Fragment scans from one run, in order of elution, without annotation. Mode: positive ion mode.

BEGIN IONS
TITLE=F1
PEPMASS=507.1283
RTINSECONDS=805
317.0814 40
318.0817 5
345.0759 100
346.0801 17
END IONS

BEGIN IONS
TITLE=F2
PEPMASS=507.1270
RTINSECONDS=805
317.0818 36
318.0864 11
345.0748 100
346.0793 22
507.1302 5
END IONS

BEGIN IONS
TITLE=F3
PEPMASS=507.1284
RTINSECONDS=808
317.0806 29
318.0851 6
345.0758 100
346.0795 20
END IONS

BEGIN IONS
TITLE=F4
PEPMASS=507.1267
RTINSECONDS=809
317.0804 39
318.0823 8
345.0759 100
346.0788 20
END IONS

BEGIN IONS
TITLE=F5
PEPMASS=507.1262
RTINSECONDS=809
317.0806 39
318.0866 6
345.0756 100
346.0801 29
347.0812 4
END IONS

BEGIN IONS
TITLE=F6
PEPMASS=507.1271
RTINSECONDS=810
317.0808 37
318.0830 7
345.0748 100
346.0783 20
END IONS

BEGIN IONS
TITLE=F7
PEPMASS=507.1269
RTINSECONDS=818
317.0804 39
318.0853 9
345.0760 100
346.0793 25
347.0842 4
END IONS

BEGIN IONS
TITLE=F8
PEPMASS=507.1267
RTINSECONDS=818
317.0805 34
318.0833 9
345.0756 100
346.0790 18
END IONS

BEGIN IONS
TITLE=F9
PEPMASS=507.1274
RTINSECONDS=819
317.0798 36
318.0850 7
345.0759 100
346.0784 21
END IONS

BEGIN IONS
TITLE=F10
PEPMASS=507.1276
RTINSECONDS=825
317.0803 36
318.0822 6
345.0749 100
346.0789 19
END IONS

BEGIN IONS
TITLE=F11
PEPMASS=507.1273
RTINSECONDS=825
317.0803 37
318.0850 7
345.0753 100
346.0789 20
END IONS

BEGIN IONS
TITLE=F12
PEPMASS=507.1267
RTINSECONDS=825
317.0800 37
318.0840 9
345.0746 100
346.0790 20
347.0818 4
END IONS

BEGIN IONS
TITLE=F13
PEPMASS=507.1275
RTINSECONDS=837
317.0800 38
318.0819 5
343.0920 4
344.1015 7
345.0756 100
345.1112 5
346.0789 18
END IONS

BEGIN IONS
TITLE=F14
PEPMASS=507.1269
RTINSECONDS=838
317.0790 52
317.1158 6
318.0803 8
344.1089 14
345.0747 100
346.0787 28
347.0799 10
471.4976 4
507.1298 15
END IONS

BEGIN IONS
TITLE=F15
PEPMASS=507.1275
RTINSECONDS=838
317.0804 44
318.0826 9
344.0992 5
345.0749 100
346.0768 26
347.0849 4
END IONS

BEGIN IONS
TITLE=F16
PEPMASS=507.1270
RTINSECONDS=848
157.1346 10
295.1611 6
299.1114 7
301.0840 9
317.0815 50
317.7870 13
343.0996 23
344.1026 59
345.0757 100
346.0804 20
END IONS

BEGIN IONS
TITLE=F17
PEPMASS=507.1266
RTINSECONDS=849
216.1022 14
301.0863 9
317.0803 73
319.0944 11
330.0873 25
343.0923 19
344.1051 69
345.0756 100
346.0784 26
492.1089 9
END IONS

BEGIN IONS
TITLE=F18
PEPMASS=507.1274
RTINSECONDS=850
67.0572 9
69.0345 8
317.0792 31
318.0878 7
343.1002 9
344.1041 58
345.0761 100
346.0789 25
346.1375 8
350.1786 7
END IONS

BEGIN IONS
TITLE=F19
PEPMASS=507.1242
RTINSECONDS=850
316.1010 9
317.0826 22
329.0661 10
343.0945 27
344.1023 79
345.0754 100
345.1128 17
346.0764 20
365.2129 9
507.1317 11
END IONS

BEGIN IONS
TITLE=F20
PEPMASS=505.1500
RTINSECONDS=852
101.0019 10
109.0629 10
139.0414 9
317.0797 33
343.0952 100
344.1024 85
345.0782 38
345.1062 25
346.1100 8
505.1526 9
END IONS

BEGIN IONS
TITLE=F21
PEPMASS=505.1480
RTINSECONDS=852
88.0416 14
92.0409 10
227.1284 13
315.1011 34
317.0818 48
343.0971 84
344.1046 100
345.0745 76
345.1074 56
429.2734 11
END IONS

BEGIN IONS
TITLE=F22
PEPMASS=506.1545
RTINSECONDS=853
69.0329 10
109.0661 7
135.0464 7
308.7444 7
317.0759 18
343.0971 78
344.1026 100
344.1706 7
345.0792 43
346.0769 8
END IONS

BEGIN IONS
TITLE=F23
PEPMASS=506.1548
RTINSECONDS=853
163.0576 5
269.0902 4
301.0844 4
317.0801 32
343.0939 38
344.1024 100
345.0772 25
345.1074 15
346.1198 5
END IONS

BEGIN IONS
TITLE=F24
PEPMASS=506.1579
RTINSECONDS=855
315.0912 5
317.0848 9
329.0872 5
343.0962 81
344.0056 5
344.1041 100
345.0753 13
345.1042 28
346.0819 9
417.1574 5
END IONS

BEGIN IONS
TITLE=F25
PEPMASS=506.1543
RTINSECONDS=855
300.0745 4
301.0816 6
315.1069 10
316.1084 4
317.0826 5
318.0873 5
343.0959 52
344.1033 100
345.0766 22
345.1085 27
END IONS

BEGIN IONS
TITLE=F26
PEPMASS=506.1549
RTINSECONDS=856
301.0862 6
343.0965 74
344.1037 100
345.0771 12
345.1069 17
END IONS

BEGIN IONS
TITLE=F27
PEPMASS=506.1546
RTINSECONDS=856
343.0966 48
344.1034 100
345.0777 7
345.1049 33
346.1193 5
END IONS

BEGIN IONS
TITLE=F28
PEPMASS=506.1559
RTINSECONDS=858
315.0997 5
343.0976 53
344.1026 100
345.1069 29
346.1103 5
END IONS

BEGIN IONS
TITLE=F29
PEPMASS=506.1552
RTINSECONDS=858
343.0958 48
344.1034 100
345.1080 16
END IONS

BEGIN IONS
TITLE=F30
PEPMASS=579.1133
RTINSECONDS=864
137.0588 13
180.1072 19
193.0495 18
238.0771 12
315.0518 65
316.0520 20
330.0742 32
331.0822 21
357.0635 20
579.1130 100
END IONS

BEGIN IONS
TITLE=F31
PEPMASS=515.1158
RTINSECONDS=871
133.0725 8
136.0504 15
136.0745 8
173.9039 11
175.0369 9
207.0668 100
235.0590 62
263.0544 14
473.0430 9
513.1360 9
END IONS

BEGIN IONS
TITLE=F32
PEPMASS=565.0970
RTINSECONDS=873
152.8467 17
193.0482 21
245.0435 13
273.0395 16
301.0332 86
316.0566 32
317.0648 15
342.0393 13
362.0883 17
565.0941 100
END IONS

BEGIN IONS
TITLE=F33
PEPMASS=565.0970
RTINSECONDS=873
109.0662 15
193.0479 43
245.0475 14
273.0409 15
301.0342 41
316.0577 63
317.0649 19
324.0231 15
343.0466 12
565.0955 100
END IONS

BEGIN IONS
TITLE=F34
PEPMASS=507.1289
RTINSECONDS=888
110.9397 6
115.0378 7
289.1093 8
317.0811 16
318.0819 8
344.0948 7
345.0769 100
346.0781 20
476.8022 8
487.2415 6
END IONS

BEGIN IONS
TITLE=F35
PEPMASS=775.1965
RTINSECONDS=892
326.6868 9
460.0979 23
461.1046 100
462.1088 32
463.1106 13
613.0528 10
613.1494 36
614.1585 16
623.1628 41
624.1521 32
END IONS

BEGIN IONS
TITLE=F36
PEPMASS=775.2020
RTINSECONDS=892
460.0866 22
461.1020 100
462.1046 42
596.0604 12
613.1506 48
614.1638 15
623.1538 22
624.1506 16
625.1634 13
775.2023 48
END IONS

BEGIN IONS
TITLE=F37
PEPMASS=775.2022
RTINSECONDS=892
325.1464 7
365.9498 7
461.1028 100
462.1069 32
463.1070 7
613.1509 22
614.1609 15
623.1466 29
624.1721 14
775.2088 46
END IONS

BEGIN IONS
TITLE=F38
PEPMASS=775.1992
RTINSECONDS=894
461.0995 100
462.1031 37
463.1110 9
612.1387 7
613.1479 23
614.1500 16
615.1596 5
623.1536 31
624.1524 6
775.2036 41
END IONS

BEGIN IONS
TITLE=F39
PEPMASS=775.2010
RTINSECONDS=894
460.0865 4
461.1004 100
462.1083 28
463.1064 6
613.1486 21
614.1537 19
623.1569 18
624.1611 12
625.1592 6
775.2057 38
END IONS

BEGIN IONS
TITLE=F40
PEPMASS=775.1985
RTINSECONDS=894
460.0932 8
461.1028 100
462.1080 38
612.1461 5
613.1531 31
614.1537 12
623.1521 24
624.1558 10
775.2052 41
END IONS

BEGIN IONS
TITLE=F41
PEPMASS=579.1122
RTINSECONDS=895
153.0162 23
245.0431 22
301.0368 100
302.0351 18
315.0472 14
316.0582 46
316.0884 22
330.0810 14
341.0193 14
579.1121 80
END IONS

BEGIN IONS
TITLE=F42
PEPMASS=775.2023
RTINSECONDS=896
460.0969 5
461.1013 100
462.1054 36
463.1074 6
613.1489 36
614.1511 14
623.1539 35
624.1553 13
775.2049 37
END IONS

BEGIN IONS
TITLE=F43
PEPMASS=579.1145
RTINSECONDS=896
136.0511 20
207.0668 49
208.0643 17
287.0526 21
301.0359 100
302.0422 16
316.0562 67
343.0439 21
357.0582 17
579.1143 75
END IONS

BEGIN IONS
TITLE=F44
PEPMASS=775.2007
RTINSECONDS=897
460.0945 5
461.1016 100
462.1058 34
613.1499 32
614.1517 14
623.1541 32
624.1595 17
775.2058 37
END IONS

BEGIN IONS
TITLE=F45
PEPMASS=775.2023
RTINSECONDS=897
460.0923 5
461.1033 100
462.1072 27
612.1383 4
613.1470 22
614.1540 13
623.1540 29
624.1541 13
775.2018 24
END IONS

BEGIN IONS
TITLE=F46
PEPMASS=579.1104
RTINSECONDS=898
207.0636 56
208.0684 12
235.0596 10
265.0679 15
301.0330 67
315.0518 15
316.0569 85
317.0638 16
343.0397 10
579.1143 100
END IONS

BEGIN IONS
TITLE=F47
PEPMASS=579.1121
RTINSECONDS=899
193.0467 7
207.0649 35
208.0663 10
287.0597 8
301.0363 67
302.0377 15
316.0576 72
317.0650 9
328.0180 8
579.1127 100
END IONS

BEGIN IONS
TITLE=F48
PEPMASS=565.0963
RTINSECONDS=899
153.0214 9
193.0507 38
217.0489 9
271.0859 9
273.0388 10
301.0335 90
302.0394 23
316.0573 29
317.0624 11
565.0986 100
END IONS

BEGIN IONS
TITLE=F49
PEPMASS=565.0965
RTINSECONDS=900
273.0392 20
301.0338 100
316.0579 51
317.0634 31
327.0494 13
343.0515 19
344.0542 12
515.0470 12
520.9525 10
565.0969 95
END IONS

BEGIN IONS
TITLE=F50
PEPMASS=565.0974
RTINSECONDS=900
193.0487 10
257.0495 10
273.0388 19
301.0341 87
302.0420 11
316.0566 44
317.0959 11
328.0174 14
404.0010 9
565.0992 100
END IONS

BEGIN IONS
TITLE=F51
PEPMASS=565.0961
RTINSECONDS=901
179.0310 14
193.0489 45
222.0553 19
287.0557 21
301.0329 73
302.0397 32
316.0580 41
317.0652 27
343.0429 41
565.0999 100
END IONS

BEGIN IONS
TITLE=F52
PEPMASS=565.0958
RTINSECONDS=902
193.0489 35
250.0468 8
301.0331 56
302.0392 19
316.0588 45
317.0636 11
327.0449 7
328.0255 9
343.0464 10
565.0984 100
END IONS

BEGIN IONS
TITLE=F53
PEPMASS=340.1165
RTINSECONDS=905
59.0723 13
140.0353 9
148.1107 8
198.0535 12
212.0820 11
236.0680 11
237.0828 8
295.0477 39
310.0679 20
340.1212 100
END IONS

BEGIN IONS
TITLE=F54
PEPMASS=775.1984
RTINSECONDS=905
91.0383 7
461.1001 100
462.1047 22
463.1195 14
464.1186 10
613.1559 27
614.1579 15
623.1594 40
624.1675 20
775.2051 50
END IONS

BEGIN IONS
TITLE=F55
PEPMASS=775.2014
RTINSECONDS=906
460.0943 16
461.1011 100
462.1049 33
612.1443 13
613.1477 22
614.1626 16
615.1619 8
623.1544 31
624.1600 14
775.2037 53
END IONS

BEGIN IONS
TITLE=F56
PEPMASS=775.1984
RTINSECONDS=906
461.1046 100
462.1106 43
492.1317 7
593.2166 6
613.1550 20
614.1558 11
615.1554 9
623.1592 30
624.1663 18
775.2004 42
END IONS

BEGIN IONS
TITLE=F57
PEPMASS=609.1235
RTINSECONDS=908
217.0238 11
263.0592 12
264.0607 12
313.0674 16
331.0456 57
345.7696 11
346.0661 63
347.0695 16
358.0348 12
609.1261 100
END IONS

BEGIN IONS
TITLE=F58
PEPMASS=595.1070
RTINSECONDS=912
183.0242 11
193.0479 23
250.0420 13
275.0548 19
314.0359 16
331.0446 26
346.0651 36
347.0643 15
374.0606 12
595.1101 100
END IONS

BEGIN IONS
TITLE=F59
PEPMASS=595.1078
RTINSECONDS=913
205.0544 13
249.0396 23
275.0586 13
287.0522 13
302.0401 26
331.0451 70
346.0696 46
347.0720 15
579.0714 17
595.1104 100
END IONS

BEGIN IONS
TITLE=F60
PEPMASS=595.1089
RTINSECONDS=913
133.0633 8
193.0512 14
268.0402 8
331.0442 37
332.0512 17
346.0678 35
347.0773 9
358.0382 10
579.4098 9
595.1082 100
END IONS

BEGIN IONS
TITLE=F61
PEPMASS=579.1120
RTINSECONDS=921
136.0507 16
189.0175 12
207.0650 100
208.0678 10
209.0429 10
301.0359 28
302.0485 13
316.0639 28
341.0260 12
579.1118 30
END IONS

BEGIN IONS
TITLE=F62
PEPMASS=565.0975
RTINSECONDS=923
120.0253 12
193.0498 42
219.0285 11
287.0566 12
301.0313 42
302.0468 11
315.0486 12
316.0556 18
343.0456 13
565.0992 100
END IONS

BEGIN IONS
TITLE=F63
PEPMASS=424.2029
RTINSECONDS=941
151.9863 33
161.1331 20
263.9608 26
285.0094 17
318.9303 18
334.9918 26
381.0004 20
407.3562 16
424.1995 100
END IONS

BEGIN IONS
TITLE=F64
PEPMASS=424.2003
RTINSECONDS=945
57.0326 12
109.1022 7
189.1652 8
271.0525 5
288.8704 8
293.0648 5
300.2874 7
338.0593 5
384.7416 5
424.2041 100
END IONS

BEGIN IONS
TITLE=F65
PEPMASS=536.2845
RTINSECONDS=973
104.0717 12
122.0813 100
122.9829 7
308.9371 8
322.1783 8
357.0818 5
466.9199 7
474.9027 11
519.0779 6
END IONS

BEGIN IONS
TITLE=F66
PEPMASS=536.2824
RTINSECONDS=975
56.0512 10
79.8803 15
121.9929 12
122.0803 100
123.0857 10
129.9628 9
279.8775 10
364.1740 5
END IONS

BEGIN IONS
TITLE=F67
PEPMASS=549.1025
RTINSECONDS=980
163.0426 15
177.0555 60
206.0569 26
273.0358 19
301.0337 100
302.0379 24
316.0587 61
328.0234 22
343.0398 23
549.1042 90
END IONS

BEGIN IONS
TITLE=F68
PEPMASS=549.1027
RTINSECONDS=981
177.0571 19
206.0581 15
245.0467 19
273.0408 13
301.0322 56
302.0344 10
316.0591 23
317.0625 18
343.0476 12
549.1059 100
END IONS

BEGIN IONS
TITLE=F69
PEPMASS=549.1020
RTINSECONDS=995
153.0194 15
177.0553 33
301.0347 73
302.0403 13
316.0578 52
317.0648 15
328.0195 18
343.0440 33
474.0560 14
549.1058 100
END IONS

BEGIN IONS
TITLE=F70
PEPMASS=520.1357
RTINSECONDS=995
93.0726 7
231.0800 9
289.8027 6
329.0811 11
332.0666 7
357.0724 12
358.0835 100
359.0911 17
360.0833 10
437.1158 8
END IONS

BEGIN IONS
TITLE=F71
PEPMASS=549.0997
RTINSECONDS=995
177.0549 19
228.0368 12
234.0456 12
273.0376 19
287.0538 14
301.0337 66
316.0545 19
343.0440 15
357.0568 11
549.1024 100
END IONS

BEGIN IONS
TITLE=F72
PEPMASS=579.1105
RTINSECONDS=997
177.0545 18
202.0210 15
301.0352 25
303.0479 20
316.0213 13
331.0469 44
332.0514 15
346.0669 45
347.0681 22
579.1144 100
END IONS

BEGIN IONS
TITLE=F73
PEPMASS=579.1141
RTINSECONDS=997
177.0538 20
205.0489 13
207.0652 13
299.0557 10
302.0397 15
330.0312 13
331.0448 47
346.0652 69
563.0837 16
579.1136 100
END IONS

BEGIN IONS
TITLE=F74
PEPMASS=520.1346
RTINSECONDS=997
300.0781 7
329.0818 19
330.0895 5
331.0876 5
357.0765 6
358.0832 100
359.0859 19
END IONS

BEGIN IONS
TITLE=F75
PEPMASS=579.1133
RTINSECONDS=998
177.0576 22
274.0480 13
301.0403 21
302.0379 21
303.0498 15
317.0653 14
331.0441 46
346.0636 33
347.0700 15
579.1132 100
END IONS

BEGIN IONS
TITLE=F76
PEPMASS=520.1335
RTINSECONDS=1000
300.0782 4
329.0785 13
330.0844 8
358.0834 100
359.0869 22
END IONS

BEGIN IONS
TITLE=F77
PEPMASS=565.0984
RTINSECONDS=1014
146.9175 12
273.0344 17
287.0577 15
301.0356 66
316.0590 48
317.0650 23
341.0278 15
343.0441 17
344.0496 12
565.0988 100
END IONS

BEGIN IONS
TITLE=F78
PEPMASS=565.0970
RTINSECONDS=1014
193.0481 22
245.0421 8
291.0698 8
301.0329 88
302.0398 17
316.0558 32
328.0182 7
357.0625 8
533.0748 7
565.0995 100
END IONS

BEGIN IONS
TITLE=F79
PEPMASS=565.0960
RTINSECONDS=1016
193.0494 20
250.0482 8
287.0540 7
301.0334 46
302.0407 13
316.0581 54
317.0684 17
328.0192 10
343.0440 13
565.0993 100
END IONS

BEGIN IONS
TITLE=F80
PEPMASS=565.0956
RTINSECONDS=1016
193.0488 20
250.0465 9
287.0529 14
301.0345 81
302.0403 13
316.0569 39
317.0625 12
328.0218 10
343.0424 15
565.0977 100
END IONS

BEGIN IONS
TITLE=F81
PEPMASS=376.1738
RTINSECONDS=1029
105.0324 33
106.0354 10
149.0595 100
150.0617 23
189.0076 6
244.9028 8
302.9039 6
307.0584 8
318.0531 10
332.0717 8
END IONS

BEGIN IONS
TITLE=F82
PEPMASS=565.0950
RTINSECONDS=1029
178.0210 11
204.0445 14
222.0550 19
287.0562 19
301.0336 11
302.0393 13
315.0442 11
316.0576 17
343.0406 13
565.0989 100
END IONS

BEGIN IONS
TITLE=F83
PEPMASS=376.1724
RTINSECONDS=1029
77.0398 6
102.0544 7
105.0335 46
149.0185 9
149.0588 100
149.0869 17
150.0631 16
218.0221 10
251.0686 11
315.1751 5
END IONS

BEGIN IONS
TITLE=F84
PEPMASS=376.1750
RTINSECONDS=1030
69.9704 8
77.0415 5
105.0331 37
123.0877 7
134.9233 11
137.0425 6
149.0583 100
150.0636 15
315.0594 6
336.1395 5
END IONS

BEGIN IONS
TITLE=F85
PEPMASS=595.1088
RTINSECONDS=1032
193.0484 42
194.0716 13
250.0434 23
274.0487 21
302.0393 29
331.0459 62
332.0435 15
346.0652 17
347.0723 18
595.1059 100
END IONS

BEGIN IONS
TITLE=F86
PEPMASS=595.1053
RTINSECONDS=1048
193.0494 17
223.0590 21
224.0579 19
280.0591 17
301.0355 34
302.0491 18
316.0590 43
318.0726 17
331.0511 25
595.1089 100
END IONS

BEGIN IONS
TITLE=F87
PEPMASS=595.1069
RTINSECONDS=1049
193.0483 17
252.0560 16
301.0315 22
302.0406 15
316.0569 47
317.0676 20
328.0165 14
331.0450 13
346.0771 16
595.1119 100
END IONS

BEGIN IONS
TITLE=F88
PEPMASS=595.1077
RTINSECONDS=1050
193.0472 38
251.0540 15
280.0584 9
301.0344 63
302.0366 14
315.0501 9
316.0554 19
343.0518 21
387.0793 12
595.1091 100
END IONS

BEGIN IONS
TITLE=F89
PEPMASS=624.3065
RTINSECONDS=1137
219.1736 15
358.0365 14
423.1952 10
535.2266 11
547.2363 11
549.8074 10
551.2687 16
569.2271 16
598.4422 12
624.3123 100
END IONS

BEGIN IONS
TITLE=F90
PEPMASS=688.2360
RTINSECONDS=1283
487.1813 21
527.1545 29
543.2166 21
571.2194 28
602.2444 23
615.2116 25
629.2304 100
630.2238 70
631.2390 20
688.2449 28
END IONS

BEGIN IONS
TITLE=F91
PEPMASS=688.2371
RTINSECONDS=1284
527.1564 24
528.1511 14
571.2203 20
572.2223 13
615.2107 11
616.2104 13
629.2243 100
630.2281 54
631.2308 14
688.2381 33
END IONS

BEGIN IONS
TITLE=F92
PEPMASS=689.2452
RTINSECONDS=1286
527.1523 27
528.1552 14
543.2224 10
602.2396 15
603.2407 17
615.2130 11
629.2268 100
630.2310 65
631.2261 21
689.2454 41
END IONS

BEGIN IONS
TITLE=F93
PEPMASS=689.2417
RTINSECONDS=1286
515.1915 11
527.1592 22
528.1564 12
543.2275 12
544.2313 11
571.2157 13
629.2252 100
630.2278 62
631.2240 36
689.2460 18
END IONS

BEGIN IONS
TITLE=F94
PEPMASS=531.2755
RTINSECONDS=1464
65.0194 8
105.0016 10
107.0875 10
110.0111 7
118.9984 6
119.0858 100
120.0883 13
133.0662 11
177.0885 7
531.2830 11
END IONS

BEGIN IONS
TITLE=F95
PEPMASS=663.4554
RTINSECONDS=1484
57.0700 11
363.1696 13
383.1451 14
439.2037 36
495.2651 100
496.2747 26
551.3321 13
552.3336 13
607.3995 13
663.4572 13
END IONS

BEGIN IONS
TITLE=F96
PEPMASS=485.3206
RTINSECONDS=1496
82.0524 20
95.0477 27
97.0288 20
134.1627 20
177.1614 21
203.0349 100
239.1443 22
325.0479 28
349.8138 23
420.9256 29
END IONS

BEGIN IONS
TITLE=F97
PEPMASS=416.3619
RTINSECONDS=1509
57.0697 4
83.0856 9
105.0682 4
123.0786 12
137.0590 4
149.0223 26
150.0679 7
151.0753 100
152.0789 10
416.3651 8
END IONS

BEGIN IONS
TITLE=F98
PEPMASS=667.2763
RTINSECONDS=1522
493.2272 28
494.2201 15
522.2539 11
547.2362 13
565.2424 15
579.2643 12
580.2674 49
581.2666 21
607.2602 22
667.2775 100
END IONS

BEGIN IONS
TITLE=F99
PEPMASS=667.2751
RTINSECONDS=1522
493.2216 40
494.2265 22
565.2485 17
575.2291 11
576.2393 17
579.2620 19
580.2696 51
581.2639 12
607.2618 18
667.2783 100
END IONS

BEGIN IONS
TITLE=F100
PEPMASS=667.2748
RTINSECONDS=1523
479.2133 10
493.2223 26
565.2441 18
566.2505 10
579.2589 15
580.2693 79
581.2687 27
607.2597 25
608.2580 11
667.2778 100
END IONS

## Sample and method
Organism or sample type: Nepenthes x ventrata
MS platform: Bruker Daltonics maXis series
Method: concentrated injection, positive mode
Time: 72 h
Treatment: fed Drosophila melanogaster
Material: leaf blade
Extract: polar (methanol buffer)
Study: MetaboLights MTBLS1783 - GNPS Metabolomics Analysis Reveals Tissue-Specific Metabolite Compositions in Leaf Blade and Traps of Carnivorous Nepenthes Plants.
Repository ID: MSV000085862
